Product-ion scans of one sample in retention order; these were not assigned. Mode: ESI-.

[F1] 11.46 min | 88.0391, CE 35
```text
Mz:88.0391 intensity:999
Mz:69.3732 intensity:24
Mz:63.9835 intensity:22
Mz:83.6504 intensity:20
Mz:58.8345 intensity:20
Mz:66.5021 intensity:19
```

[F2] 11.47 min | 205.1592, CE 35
```text
Mz:205.1592 intensity:999
Mz:74.9925 intensity:15
```

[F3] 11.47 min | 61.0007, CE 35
```text
Mz:60.9918 intensity:999
```

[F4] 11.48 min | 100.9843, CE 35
```text
Mz:74.9925 intensity:999
Mz:58.0285 intensity:343
Mz:56.9946 intensity:287
Mz:57.0333 intensity:180
Mz:60.9919 intensity:113
Mz:64.0368 intensity:108
Mz:71.0489 intensity:96
```

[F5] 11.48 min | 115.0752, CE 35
```text
Mz:71.0126 intensity:999
Mz:115.0752 intensity:352
Mz:74.9925 intensity:167
Mz:71.0489 intensity:73
Mz:73.0395 intensity:46
Mz:59.0126 intensity:44
```

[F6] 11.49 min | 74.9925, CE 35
```text
Mz:74.9926 intensity:999
```

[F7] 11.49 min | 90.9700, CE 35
```text
Mz:90.9701 intensity:999
Mz:74.9896 intensity:97
Mz:50.0024 intensity:33
Mz:59.9660 intensity:16
Mz:64.0182 intensity:8
Mz:80.0749 intensity:8
Mz:62.8922 intensity:8
```

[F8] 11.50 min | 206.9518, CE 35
```text
Mz:206.9518 intensity:999
Mz:132.9832 intensity:62
Mz:74.9925 intensity:16
Mz:148.9612 intensity:8
Mz:188.9408 intensity:6
```

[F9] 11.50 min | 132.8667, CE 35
```text
Mz:132.8667 intensity:999
Mz:74.9925 intensity:435
Mz:93.0001 intensity:136
Mz:91.0287 intensity:54
Mz:65.0133 intensity:51
Mz:106.0400 intensity:26
```

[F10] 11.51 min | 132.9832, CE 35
```text
Mz:132.9832 intensity:999
Mz:74.9925 intensity:82
Mz:93.0001 intensity:29
Mz:91.0288 intensity:9
Mz:106.0398 intensity:8
Mz:65.0132 intensity:7
```

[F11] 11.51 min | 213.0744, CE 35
```text
Mz:213.0779 intensity:999
Mz:64.9690 intensity:205
Mz:149.1155 intensity:116
Mz:63.9612 intensity:99
Mz:147.0998 intensity:76
Mz:142.0041 intensity:43
Mz:93.0527 intensity:35
Mz:141.0004 intensity:33
Mz:92.0493 intensity:29
Mz:136.0427 intensity:28
```

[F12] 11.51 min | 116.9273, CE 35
```text
Mz:116.9273 intensity:999
Mz:99.9245 intensity:211
Mz:73.0282 intensity:167
Mz:90.0085 intensity:47
Mz:59.0126 intensity:14
Mz:99.0076 intensity:13
Mz:57.0333 intensity:12
Mz:75.9720 intensity:10
Mz:74.9926 intensity:9
Mz:90.9700 intensity:9
```

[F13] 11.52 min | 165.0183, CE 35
```text
Mz:121.0283 intensity:999
Mz:90.9701 intensity:173
Mz:165.0187 intensity:137
Mz:82.0398 intensity:110
Mz:149.0086 intensity:89
Mz:79.9561 intensity:52
```

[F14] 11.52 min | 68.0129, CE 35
```text
Mz:68.0129 intensity:999
Mz:50.0024 intensity:341
Mz:65.9973 intensity:31
Mz:59.0748 intensity:11
Mz:57.0479 intensity:11
```

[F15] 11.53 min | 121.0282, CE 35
```text
Mz:121.0283 intensity:999
Mz:93.0334 intensity:363
Mz:65.9974 intensity:302
Mz:72.0140 intensity:102
Mz:100.8768 intensity:99
Mz:73.8844 intensity:96
Mz:94.0401 intensity:88
```

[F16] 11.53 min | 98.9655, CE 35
```text
Mz:69.5417 intensity:999
Mz:53.4363 intensity:754
Mz:74.0429 intensity:742
```

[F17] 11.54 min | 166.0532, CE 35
```text
Mz:166.0535 intensity:999
Mz:79.9561 intensity:449
Mz:122.0318 intensity:63
Mz:80.9639 intensity:32
Mz:74.9925 intensity:14
```

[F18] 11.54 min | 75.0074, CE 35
```text
Mz:74.9926 intensity:999
```

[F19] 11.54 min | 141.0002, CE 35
```text
Mz:74.9926 intensity:999
Mz:63.9613 intensity:58
Mz:141.0006 intensity:57
Mz:75.9933 intensity:32
```

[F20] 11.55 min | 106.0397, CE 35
```text
Mz:106.0398 intensity:999
Mz:65.0133 intensity:143
Mz:64.0180 intensity:118
Mz:59.9953 intensity:20
Mz:79.0288 intensity:8
Mz:103.9191 intensity:5
Mz:80.0212 intensity:5
```

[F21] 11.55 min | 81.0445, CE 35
```text
Mz:81.0446 intensity:999
Mz:65.0133 intensity:170
Mz:64.0180 intensity:50
```

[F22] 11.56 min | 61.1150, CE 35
```text
Mz:60.9918 intensity:999
```

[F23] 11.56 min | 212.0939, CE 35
```text
Mz:64.9690 intensity:999
Mz:148.1121 intensity:596
Mz:63.9612 intensity:458
Mz:141.0005 intensity:408
Mz:146.0965 intensity:373
Mz:92.0493 intensity:284
Mz:136.0427 intensity:225
Mz:156.0115 intensity:210
Mz:134.0270 intensity:38
Mz:93.0333 intensity:33
```

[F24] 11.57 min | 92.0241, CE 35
```text
Mz:65.0133 intensity:999
Mz:92.0242 intensity:726
Mz:50.0023 intensity:76
Mz:75.9889 intensity:35
```

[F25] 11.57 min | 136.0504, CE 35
```text
Mz:136.0504 intensity:999
Mz:96.0316 intensity:699
Mz:77.9643 intensity:526
Mz:106.0397 intensity:363
Mz:99.0264 intensity:271
Mz:63.0867 intensity:248
Mz:94.0285 intensity:233
Mz:63.8900 intensity:232
Mz:65.0132 intensity:229
Mz:108.0202 intensity:218
```

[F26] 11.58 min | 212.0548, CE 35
```text
Mz:64.9690 intensity:999
Mz:148.1122 intensity:586
Mz:63.9612 intensity:435
Mz:141.0005 intensity:397
Mz:146.0965 intensity:381
Mz:92.0493 intensity:264
Mz:136.0427 intensity:214
Mz:156.0115 intensity:209
Mz:93.0333 intensity:53
Mz:134.0271 intensity:37
```

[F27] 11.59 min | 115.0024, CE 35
```text
Mz:71.0126 intensity:999
Mz:74.9925 intensity:152
Mz:71.0490 intensity:74
Mz:115.0025 intensity:68
Mz:73.0395 intensity:37
```

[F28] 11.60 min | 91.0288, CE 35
```text
Mz:91.0289 intensity:999
Mz:74.9896 intensity:573
Mz:50.0024 intensity:211
Mz:59.9661 intensity:65
Mz:64.0180 intensity:44
Mz:78.0119 intensity:32
```

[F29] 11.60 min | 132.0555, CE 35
```text
Mz:91.0289 intensity:999
Mz:132.0556 intensity:909
Mz:67.0289 intensity:811
Mz:74.9925 intensity:540
Mz:105.0445 intensity:380
Mz:65.0132 intensity:143
Mz:81.0446 intensity:139
Mz:93.0001 intensity:97
Mz:64.0179 intensity:72
```

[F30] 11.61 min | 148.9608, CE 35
```text
Mz:148.9609 intensity:999
Mz:74.9925 intensity:544
```

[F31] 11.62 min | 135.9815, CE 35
```text
Mz:135.9816 intensity:999
Mz:118.0399 intensity:93
Mz:76.9901 intensity:88
Mz:77.0133 intensity:63
Mz:96.0316 intensity:62
Mz:109.0393 intensity:53
Mz:65.0132 intensity:49
Mz:57.0733 intensity:48
Mz:67.0287 intensity:48
Mz:75.8814 intensity:44
```

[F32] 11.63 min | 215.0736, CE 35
```text
Mz:215.0735 intensity:999
Mz:66.9648 intensity:235
Mz:148.9609 intensity:140
Mz:149.1155 intensity:139
Mz:65.9570 intensity:101
Mz:147.0998 intensity:87
Mz:144.0081 intensity:55
Mz:143.9997 intensity:49
Mz:93.0527 intensity:37
Mz:174.9404 intensity:36
```

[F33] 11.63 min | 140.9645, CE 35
```text
Mz:74.9925 intensity:999
Mz:63.9612 intensity:47
```

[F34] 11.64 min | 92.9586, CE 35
```text
Mz:73.0103 intensity:999
Mz:92.9587 intensity:800
Mz:65.0132 intensity:653
Mz:74.9895 intensity:363
Mz:90.9700 intensity:315
Mz:65.9973 intensity:294
Mz:65.0385 intensity:209
Mz:66.0167 intensity:112
Mz:69.0860 intensity:99
Mz:61.9658 intensity:96
```

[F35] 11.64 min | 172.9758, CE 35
```text
Mz:154.9464 intensity:999
Mz:132.9832 intensity:563
Mz:172.9760 intensity:517
Mz:74.9926 intensity:278
Mz:129.0546 intensity:69
Mz:90.9701 intensity:67
Mz:132.0558 intensity:46
Mz:146.0348 intensity:35
Mz:76.9688 intensity:30
```

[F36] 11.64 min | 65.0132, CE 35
```text
Mz:65.0133 intensity:999
Mz:64.0054 intensity:24
Mz:64.9690 intensity:11
Mz:64.9884 intensity:6
```

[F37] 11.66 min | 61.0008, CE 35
```text
Mz:60.9918 intensity:999
```

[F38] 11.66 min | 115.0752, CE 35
```text
Mz:71.0126 intensity:999
Mz:115.0752 intensity:542
Mz:74.9926 intensity:189
Mz:71.0489 intensity:105
Mz:73.0395 intensity:59
```

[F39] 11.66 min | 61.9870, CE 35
```text
Mz:61.9871 intensity:999
Mz:61.9951 intensity:145
```

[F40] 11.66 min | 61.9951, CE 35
```text
Mz:61.9871 intensity:999
Mz:61.9951 intensity:155
```

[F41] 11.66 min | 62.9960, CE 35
```text
Mz:62.9961 intensity:999
```

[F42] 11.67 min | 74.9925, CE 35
```text
Mz:74.9926 intensity:999
```

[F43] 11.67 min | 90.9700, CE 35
```text
Mz:90.9701 intensity:999
Mz:74.9896 intensity:105
Mz:50.0024 intensity:27
Mz:59.9661 intensity:14
Mz:57.0104 intensity:7
```

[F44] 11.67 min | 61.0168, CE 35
```text
Mz:60.9919 intensity:999
```

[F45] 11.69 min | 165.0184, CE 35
```text
Mz:121.0283 intensity:999
Mz:165.0186 intensity:126
Mz:90.9701 intensity:85
Mz:149.0085 intensity:54
Mz:82.0398 intensity:43
```

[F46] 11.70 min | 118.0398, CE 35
```text
Mz:118.0400 intensity:999
Mz:64.0181 intensity:531
Mz:100.9248 intensity:503
Mz:77.0131 intensity:251
Mz:65.0133 intensity:233
Mz:98.0236 intensity:223
Mz:102.0317 intensity:182
Mz:91.0289 intensity:179
Mz:75.8743 intensity:176
Mz:90.9419 intensity:152
```

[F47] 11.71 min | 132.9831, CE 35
```text
Mz:132.9833 intensity:999
Mz:74.9925 intensity:86
Mz:93.0001 intensity:21
Mz:91.0290 intensity:9
Mz:65.0132 intensity:8
Mz:106.0397 intensity:8
```

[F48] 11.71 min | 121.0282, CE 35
```text
Mz:121.0283 intensity:999
Mz:93.0334 intensity:354
Mz:65.9973 intensity:246
Mz:94.9918 intensity:123
Mz:73.0820 intensity:87
Mz:73.0265 intensity:80
Mz:69.9656 intensity:77
Mz:92.0147 intensity:69
Mz:101.0326 intensity:64
```

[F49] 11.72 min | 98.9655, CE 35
```text
Mz:82.9529 intensity:999
Mz:60.9919 intensity:863
Mz:95.0951 intensity:649
```

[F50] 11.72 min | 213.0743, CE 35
```text
Mz:213.0779 intensity:999
Mz:64.9690 intensity:212
Mz:149.1155 intensity:115
Mz:63.9612 intensity:101
Mz:147.0998 intensity:73
Mz:142.0041 intensity:51
Mz:141.0005 intensity:39
Mz:93.0527 intensity:38
Mz:136.0427 intensity:27
Mz:92.0493 intensity:26
```

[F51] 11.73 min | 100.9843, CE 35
```text
Mz:74.9926 intensity:999
Mz:56.9946 intensity:356
Mz:58.0286 intensity:180
Mz:60.9919 intensity:156
Mz:88.9652 intensity:130
Mz:59.0371 intensity:84
Mz:52.0365 intensity:81
```

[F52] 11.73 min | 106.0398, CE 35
```text
Mz:106.0399 intensity:999
Mz:65.0133 intensity:158
Mz:64.0180 intensity:99
Mz:59.9953 intensity:25
Mz:103.9191 intensity:9
Mz:79.0290 intensity:9
```

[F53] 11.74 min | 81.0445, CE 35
```text
Mz:81.0446 intensity:999
Mz:65.0133 intensity:194
Mz:64.0180 intensity:56
```

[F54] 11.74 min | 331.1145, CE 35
```text
Mz:304.9353 intensity:999
Mz:322.9339 intensity:833
Mz:295.8987 intensity:609
Mz:264.9432 intensity:589
Mz:265.9397 intensity:498
Mz:75.0076 intensity:386
Mz:238.9494 intensity:363
Mz:304.9173 intensity:334
Mz:222.9294 intensity:332
Mz:225.1243 intensity:328
```

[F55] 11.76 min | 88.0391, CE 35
```text
Mz:88.0392 intensity:999
Mz:75.0918 intensity:111
Mz:64.0153 intensity:110
Mz:58.0779 intensity:106
Mz:76.9200 intensity:82
```

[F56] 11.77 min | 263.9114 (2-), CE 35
```text
Mz:224.9424 intensity:999
Mz:237.9322 intensity:847
Mz:250.9230 intensity:717
Mz:215.9369 intensity:600
Mz:259.9283 intensity:438
Mz:225.4429 intensity:372
Mz:250.9106 intensity:318
Mz:251.4227 intensity:310
Mz:238.4327 intensity:248
Mz:263.9117 intensity:235
```

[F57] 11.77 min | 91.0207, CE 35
```text
Mz:74.9895 intensity:999
Mz:50.0024 intensity:285
Mz:91.0208 intensity:219
Mz:59.9661 intensity:154
```

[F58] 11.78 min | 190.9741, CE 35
```text
Mz:190.9742 intensity:999
Mz:164.9385 intensity:40
Mz:132.9834 intensity:29
Mz:90.9702 intensity:12
Mz:150.9584 intensity:12
Mz:74.9925 intensity:6
```

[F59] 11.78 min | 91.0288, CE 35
```text
Mz:91.0289 intensity:999
Mz:74.9895 intensity:468
Mz:50.0024 intensity:256
Mz:59.9661 intensity:68
Mz:64.0181 intensity:63
Mz:65.0133 intensity:34
Mz:50.9702 intensity:31
Mz:69.8992 intensity:30
```

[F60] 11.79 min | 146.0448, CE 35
```text
Mz:85.0282 intensity:999
Mz:146.0451 intensity:110
Mz:102.0548 intensity:83
Mz:105.0446 intensity:41
Mz:119.0238 intensity:37
Mz:81.0446 intensity:34
Mz:59.0126 intensity:30
```

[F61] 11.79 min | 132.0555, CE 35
```text
Mz:91.0289 intensity:999
Mz:132.0557 intensity:810
Mz:67.0289 intensity:683
Mz:74.9926 intensity:402
Mz:105.0445 intensity:351
Mz:81.0445 intensity:206
Mz:65.0133 intensity:128
Mz:93.0002 intensity:83
Mz:63.9794 intensity:42
```

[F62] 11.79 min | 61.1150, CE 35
```text
Mz:60.9918 intensity:999
```

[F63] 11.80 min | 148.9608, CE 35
```text
Mz:148.9609 intensity:999
Mz:74.9925 intensity:570
Mz:106.0398 intensity:20
Mz:75.9933 intensity:19
```

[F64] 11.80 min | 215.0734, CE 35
```text
Mz:215.0736 intensity:999
Mz:66.9648 intensity:202
Mz:148.9608 intensity:159
Mz:149.1154 intensity:121
Mz:65.9570 intensity:107
Mz:147.0998 intensity:91
Mz:143.9996 intensity:54
Mz:144.0081 intensity:52
Mz:93.0527 intensity:43
Mz:142.9963 intensity:38
```

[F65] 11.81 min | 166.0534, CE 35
```text
Mz:166.0535 intensity:999
Mz:79.9561 intensity:439
Mz:122.0317 intensity:95
Mz:80.9639 intensity:41
Mz:74.9925 intensity:17
Mz:124.0504 intensity:16
```

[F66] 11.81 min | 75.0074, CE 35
```text
Mz:74.9926 intensity:999
```

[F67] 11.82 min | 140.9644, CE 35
```text
Mz:74.9925 intensity:999
Mz:63.9612 intensity:46
```

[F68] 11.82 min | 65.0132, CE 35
```text
Mz:65.0133 intensity:999
Mz:64.0055 intensity:23
Mz:64.9691 intensity:12
Mz:63.9612 intensity:7
```

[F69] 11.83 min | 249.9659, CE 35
```text
Mz:249.9659 intensity:999
Mz:74.9926 intensity:102
Mz:236.9218 intensity:90
Mz:231.9555 intensity:77
Mz:226.2381 intensity:44
Mz:89.0513 intensity:40
Mz:51.9669 intensity:38
```

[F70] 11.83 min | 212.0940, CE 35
```text
Mz:64.9691 intensity:999
Mz:148.1122 intensity:607
Mz:63.9612 intensity:475
Mz:141.0006 intensity:393
Mz:146.0966 intensity:385
Mz:92.0493 intensity:254
Mz:136.0428 intensity:207
Mz:156.0116 intensity:190
Mz:134.0271 intensity:47
Mz:93.0333 intensity:31
```

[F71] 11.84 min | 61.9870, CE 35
```text
Mz:61.9871 intensity:999
Mz:61.9951 intensity:164
```

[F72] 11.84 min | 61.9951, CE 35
```text
Mz:61.9871 intensity:999
Mz:61.9951 intensity:168
```

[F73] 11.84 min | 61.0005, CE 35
```text
Mz:60.9919 intensity:999
```

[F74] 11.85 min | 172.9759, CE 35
```text
Mz:132.9832 intensity:999
Mz:172.9760 intensity:795
Mz:154.9464 intensity:612
Mz:74.9925 intensity:472
Mz:90.9701 intensity:117
Mz:129.0546 intensity:109
Mz:132.0558 intensity:67
Mz:146.0351 intensity:33
```

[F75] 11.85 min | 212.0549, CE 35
```text
Mz:64.9690 intensity:999
Mz:148.1121 intensity:612
Mz:63.9612 intensity:467
Mz:146.0965 intensity:387
Mz:141.0005 intensity:378
Mz:92.0493 intensity:277
Mz:136.0427 intensity:218
Mz:156.0115 intensity:193
Mz:134.0271 intensity:35
```

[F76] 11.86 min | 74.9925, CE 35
```text
Mz:74.9925 intensity:999
```

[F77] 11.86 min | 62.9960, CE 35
```text
Mz:62.9961 intensity:999
Mz:60.9919 intensity:6
```

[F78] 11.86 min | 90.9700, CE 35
```text
Mz:90.9701 intensity:999
Mz:74.9895 intensity:104
Mz:50.0024 intensity:25
Mz:82.0386 intensity:9
Mz:70.0075 intensity:8
Mz:59.9660 intensity:8
Mz:70.0054 intensity:7
Mz:67.9640 intensity:7
```

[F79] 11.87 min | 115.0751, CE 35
```text
Mz:115.0753 intensity:999
Mz:74.9925 intensity:427
Mz:71.0126 intensity:286
Mz:71.0490 intensity:187
Mz:73.0394 intensity:144
```

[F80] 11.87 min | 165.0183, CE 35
```text
Mz:121.0283 intensity:999
Mz:165.0187 intensity:145
Mz:90.9701 intensity:136
Mz:149.0085 intensity:85
Mz:82.0398 intensity:59
```

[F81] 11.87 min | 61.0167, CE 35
```text
Mz:60.9918 intensity:999
```

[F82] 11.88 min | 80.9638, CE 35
```text
Mz:80.9639 intensity:999
Mz:65.0133 intensity:144
Mz:64.0181 intensity:43
```

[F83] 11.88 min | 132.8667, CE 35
```text
Mz:132.8668 intensity:999
Mz:74.9925 intensity:538
Mz:93.0001 intensity:187
Mz:65.0133 intensity:59
Mz:106.0399 intensity:43
Mz:91.0290 intensity:39
```

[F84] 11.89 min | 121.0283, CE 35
```text
Mz:121.0283 intensity:999
Mz:93.0334 intensity:387
Mz:65.9973 intensity:222
Mz:94.9918 intensity:110
Mz:94.0288 intensity:108
Mz:65.0132 intensity:82
```

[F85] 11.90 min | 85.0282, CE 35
```text
Mz:85.0282 intensity:999
Mz:83.0005 intensity:140
Mz:53.0625 intensity:115
```

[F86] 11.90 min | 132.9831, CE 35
```text
Mz:132.9832 intensity:999
Mz:74.9925 intensity:91
Mz:93.0000 intensity:32
Mz:91.0288 intensity:15
Mz:65.0133 intensity:10
Mz:106.0397 intensity:6
```

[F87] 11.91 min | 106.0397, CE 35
```text
Mz:106.0399 intensity:999
Mz:65.0133 intensity:143
Mz:64.0180 intensity:123
Mz:59.9953 intensity:21
Mz:103.9191 intensity:7
```

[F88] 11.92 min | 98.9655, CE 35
```text
Mz:82.9530 intensity:999
Mz:76.0773 intensity:660
Mz:76.0600 intensity:614
Mz:71.0125 intensity:600
```

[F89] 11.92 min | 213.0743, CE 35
```text
Mz:213.0780 intensity:999
Mz:64.9690 intensity:212
Mz:149.1155 intensity:114
Mz:63.9612 intensity:100
Mz:147.0998 intensity:79
Mz:142.0041 intensity:46
Mz:141.0005 intensity:35
Mz:93.0527 intensity:33
Mz:92.0493 intensity:31
Mz:136.0428 intensity:26
```

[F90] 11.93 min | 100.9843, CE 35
```text
Mz:74.9925 intensity:999
Mz:56.9946 intensity:250
Mz:58.0286 intensity:188
Mz:60.9919 intensity:141
Mz:51.0045 intensity:84
Mz:52.9778 intensity:76
```

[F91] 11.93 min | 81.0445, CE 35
```text
Mz:81.0446 intensity:999
Mz:65.0133 intensity:197
Mz:64.0180 intensity:51
```

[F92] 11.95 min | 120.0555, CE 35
```text
Mz:120.0556 intensity:999
Mz:61.9871 intensity:71
Mz:79.0290 intensity:44
Mz:65.0132 intensity:25
Mz:93.0084 intensity:20
```

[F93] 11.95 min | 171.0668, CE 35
```text
Mz:171.0667 intensity:999
Mz:129.9985 intensity:393
Mz:144.0557 intensity:349
Mz:65.0132 intensity:330
Mz:105.0445 intensity:248
Mz:127.0754 intensity:231
Mz:130.0401 intensity:201
Mz:89.0133 intensity:196
Mz:148.9610 intensity:164
Mz:74.9927 intensity:86
```

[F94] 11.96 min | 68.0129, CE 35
```text
Mz:68.0129 intensity:999
Mz:50.0024 intensity:366
Mz:65.9972 intensity:25
```

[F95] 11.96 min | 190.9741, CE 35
```text
Mz:190.9742 intensity:999
Mz:164.9386 intensity:42
Mz:132.9833 intensity:26
Mz:90.9702 intensity:14
Mz:150.9584 intensity:13
Mz:74.9925 intensity:6
Mz:172.9635 intensity:6
```

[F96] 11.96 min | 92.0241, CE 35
```text
Mz:65.0133 intensity:999
Mz:92.0241 intensity:684
Mz:50.0024 intensity:78
Mz:75.9891 intensity:39
```

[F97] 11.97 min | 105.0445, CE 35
```text
Mz:105.0446 intensity:999
Mz:64.0180 intensity:299
Mz:65.0132 intensity:47
Mz:59.9952 intensity:28
Mz:72.9920 intensity:26
Mz:64.8995 intensity:24
Mz:66.9536 intensity:23
Mz:75.0076 intensity:21
```

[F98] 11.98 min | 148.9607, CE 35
```text
Mz:148.9609 intensity:999
Mz:74.9926 intensity:620
```

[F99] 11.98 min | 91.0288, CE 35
```text
Mz:91.0289 intensity:999
Mz:74.9895 intensity:969
Mz:50.0024 intensity:252
Mz:59.9660 intensity:108
Mz:59.0846 intensity:55
Mz:64.0179 intensity:52
```

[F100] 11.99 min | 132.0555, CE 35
```text
Mz:91.0289 intensity:999
Mz:132.0556 intensity:923
Mz:67.0289 intensity:779
Mz:74.9925 intensity:437
Mz:105.0447 intensity:324
Mz:81.0446 intensity:225
Mz:65.0133 intensity:162
Mz:93.0001 intensity:81
Mz:64.0180 intensity:69
Mz:83.0161 intensity:43
```

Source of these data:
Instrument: Q Exactive
Setting: Puget Sound seawater, 8 m depth, summer
Method: HILIC negative mode DDA
Latitude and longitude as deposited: 48.15 N, 123.01 W
Time: 0 hours
Dose: 90 nM
Material: marine particulate matter on filter
Treatment: 13C7,15N-labelled homarine
Project: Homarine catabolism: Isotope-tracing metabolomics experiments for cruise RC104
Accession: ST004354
